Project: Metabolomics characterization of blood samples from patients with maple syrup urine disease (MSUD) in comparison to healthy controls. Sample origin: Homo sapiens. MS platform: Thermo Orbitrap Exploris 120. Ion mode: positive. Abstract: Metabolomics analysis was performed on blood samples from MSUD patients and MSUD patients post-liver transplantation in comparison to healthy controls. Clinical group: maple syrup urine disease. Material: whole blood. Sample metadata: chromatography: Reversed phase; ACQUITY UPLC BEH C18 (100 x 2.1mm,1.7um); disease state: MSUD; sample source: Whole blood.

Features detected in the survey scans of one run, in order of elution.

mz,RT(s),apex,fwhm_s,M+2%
183.078,62,2.5e5,3,-
522.077,62,2.3e5,2,-
266.034,62,1.5e5,2,-
123.044,62,9.1e5,3,-
76.771,62,4.1e5,1,-
473.177,62,9.4e4,2,-
119.049,62,5.4e5,3,-
318.068,62,5.2e5,5,-
584.307,62,2.0e5,4,-
374.240,62,2.0e5,2,-
76.896,62,1.4e5,5,-
73.275,62,9.9e4,2,-
671.076,62,9.8e4,7,-
83.039,62,9.3e4,3,-
351.013,62,9.2e4,9,-
115.964,62,8.8e4,9,-
334.544,63,1.7e5,4,-
351.528,63,1.7e5,4,-
337.889,63,1.0e5,7,-
279.094,63,9.0e4,2,-
79.519,63,8.8e4,4,-
498.558,63,1.2e5,4,-
355.012,63,1.1e5,7,-
195.993,63,1.1e5,13,-
77.021,63,1.0e5,1,-
953.156,63,9.4e4,2,-
131.118,63,8.7e4,12,-
317.084,63,2.4e5,19,-
298.078,63,2.2e5,3,-
187.623,63,1.8e5,4,-
177.033,63,8.9e4,4,-
275.567,63,7.7e5,4,-
307.572,63,6.5e5,5,-
125.986,63,5.5e5,39,-
319.062,63,4.0e5,5,-
269.567,63,3.9e5,2,-
651.106,63,3.3e5,5,-
466.519,63,2.9e5,4,-
151.035,63,2.2e5,19,-
299.072,63,1.9e5,3,-
179.049,63,1.4e5,2,-
486.113,63,1.3e5,5,-
381.090,63,1.2e5,4,-
76.771,64,9.8e5,2,-
205.118,64,5.4e5,2,-
919.236,64,3.8e5,2,-
76.896,64,2.6e5,4,-
355.074,64,2.3e5,4,-
235.933,64,1.6e5,11,-
101.509,64,1.2e5,9,-
99.014,64,1.1e5,4,-
74.060,64,1.0e5,8,-
932.029,64,1.0e5,2,-
479.584,64,7.8e5,7,-
639.615,64,4.4e5,2,-
68.241,64,4.0e5,2,-
339.056,64,3.7e5,4,-
309.078,64,3.4e5,6,-
143.997,64,3.1e5,29,-
84.044,64,2.7e5,4,-
352.081,64,2.6e5,4,-
666.071,64,2.4e5,3,-
538.128,64,1.9e5,5,-
130.967,64,1.7e5,8,-
587.538,64,1.6e5,5,-
245.936,64,1.5e5,4,-
625.139,64,1.5e5,4,-
68.351,64,1.4e5,4,-
153.291,64,1.3e5,3,-
503.151,64,1.2e5,4,-
499.060,64,1.1e5,2,-
319.069,64,9.8e4,2,-
309.094,64,9.3e4,5,-
484.117,64,1.4e6,4,-
322.077,64,1.2e6,4,-
298.570,64,9.2e5,2,-
334.043,64,5.9e5,6,-
311.544,64,5.9e5,3,-
632.133,64,4.1e5,4,-
635.142,64,4.0e5,7,-
331.541,64,3.2e5,5,-
307.593,64,3.0e5,3,-
182.087,64,2.7e5,5,-
242.562,64,2.6e5,3,-
669.079,64,2.4e5,4,-
76.770,64,1.9e5,4,-
249.054,64,1.6e5,4,-
501.980,64,1.5e5,4,-
477.832,64,1.5e5,8,-
547.054,64,1.5e5,6,-
150.014,64,1.4e5,16,-
191.048,64,1.3e5,2,-
126.972,64,1.3e5,7,-
165.057,64,1.3e5,4,-
344.059,64,1.2e5,3,-
204.089,64,1.2e5,9,-
635.128,64,9.5e4,4,-
331.054,64,1.1e6,18,8
335.043,64,7.7e5,6,-
336.040,64,3.3e5,6,-
